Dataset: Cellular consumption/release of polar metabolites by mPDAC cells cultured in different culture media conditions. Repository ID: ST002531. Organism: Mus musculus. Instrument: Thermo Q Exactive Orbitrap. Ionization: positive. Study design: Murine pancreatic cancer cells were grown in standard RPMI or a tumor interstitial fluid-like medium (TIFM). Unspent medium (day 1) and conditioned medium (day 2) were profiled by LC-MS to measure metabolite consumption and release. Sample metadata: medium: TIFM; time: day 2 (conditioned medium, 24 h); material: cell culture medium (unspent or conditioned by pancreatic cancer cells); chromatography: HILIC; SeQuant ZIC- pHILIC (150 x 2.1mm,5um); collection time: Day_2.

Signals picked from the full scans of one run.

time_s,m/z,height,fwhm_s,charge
879,586.861,1.1e5,24,-
879,173.118,1.1e5,24,-
879,294.448,9.0e4,29,-
879,97.534,8.5e4,23,-
879,437.020,7.8e4,10,-
879,301.951,7.7e4,24,-
879,121.901,6.9e4,14,-
879,237.907,6.7e4,19,-
879,80.151,6.5e4,14,-
879,155.740,6.0e4,14,-
879,109.254,5.8e4,17,-
879,81.562,5.2e4,21,-
879,96.603,4.3e4,8,-
880,553.868,1.5e5,10,-
880,90.089,1.3e5,18,-
880,350.414,1.1e5,26,-
880,159.460,8.4e4,27,-
880,320.607,8.1e4,13,-
880,99.431,7.6e4,23,-
880,144.157,7.3e4,25,-
880,221.040,7.0e4,27,-
880,312.402,6.5e4,18,-
880,121.251,6.3e4,18,-
880,165.626,6.0e4,30,-
880,87.603,6.0e4,29,-
880,86.420,5.4e4,20,-
880,76.776,4.7e4,14,-
881,638.086,1.7e5,14,-
881,256.783,8.8e4,23,-
881,250.891,8.7e4,20,-
881,271.392,7.5e4,8,-
881,106.000,7.3e4,23,-
881,82.647,7.3e4,25,-
881,158.611,7.3e4,19,-
881,89.217,6.6e4,29,-
881,152.945,6.4e4,31,-
881,152.033,6.1e4,16,-
881,74.540,6.1e4,17,-
881,73.306,5.1e4,7,-
881,72.400,4.8e4,10,-
881,104.427,4.4e4,29,-
881,133.819,4.3e4,8,-
881,102.889,4.2e4,20,-
882,181.114,6.9e5,11,-
882,181.163,6.1e5,12,-
882,159.576,1.2e5,20,-
882,159.457,1.1e5,14,-
882,133.081,9.5e4,82,-
882,306.182,9.4e4,20,-
882,188.445,7.4e4,22,-
882,109.809,6.3e4,27,-
882,141.668,6.0e4,7,-
882,86.032,5.9e4,20,-
882,115.967,5.6e4,13,-
882,85.186,4.6e4,10,-
884,181.153,4.2e5,26,-
884,181.121,3.1e5,14,-
884,181.159,3.1e5,16,-
884,163.129,2.2e5,26,-
884,257.170,1.2e5,32,-
884,159.577,1.0e5,12,-
884,137.985,7.2e4,16,-
884,85.201,6.8e4,14,-
884,103.912,5.7e4,24,-
884,300.202,5.4e4,8,-
884,90.458,5.2e4,16,-
884,93.455,5.1e4,17,-
885,192.273,7.9e4,26,-
885,523.453,7.6e4,10,-
885,174.113,6.8e4,23,-
885,88.776,6.3e4,7,-
885,98.814,6.0e4,10,-
885,115.618,5.9e4,10,-
885,115.976,5.7e4,8,-
885,74.217,5.5e4,21,-
885,117.451,4.9e4,32,-
885,82.284,4.4e4,14,-
886,181.167,4.6e5,6,-
886,181.178,1.9e5,6,-
886,258.111,1.3e5,34,-
886,469.809,7.5e4,24,-
886,168.776,7.1e4,31,-
886,662.520,6.9e4,12,-
886,149.337,4.7e4,14,-
887,155.107,1.0e5,49,-
888,259.191,7.2e4,12,-
888,113.241,5.2e4,17,-
890,76.031,1.0e5,5,-
891,865.326,8.2e4,8,-
891,256.175,4.5e4,6,-
892,181.155,1.5e5,11,-
892,187.145,6.7e4,8,-
892,228.233,6.4e4,10,-
892,159.579,6.0e4,13,-
892,158.101,3.7e4,13,-
893,181.190,6.6e4,8,-
893,330.203,4.7e4,35,-
893,384.586,4.0e4,25,-
894,335.026,7.1e4,8,-
894,212.106,6.4e4,7,-
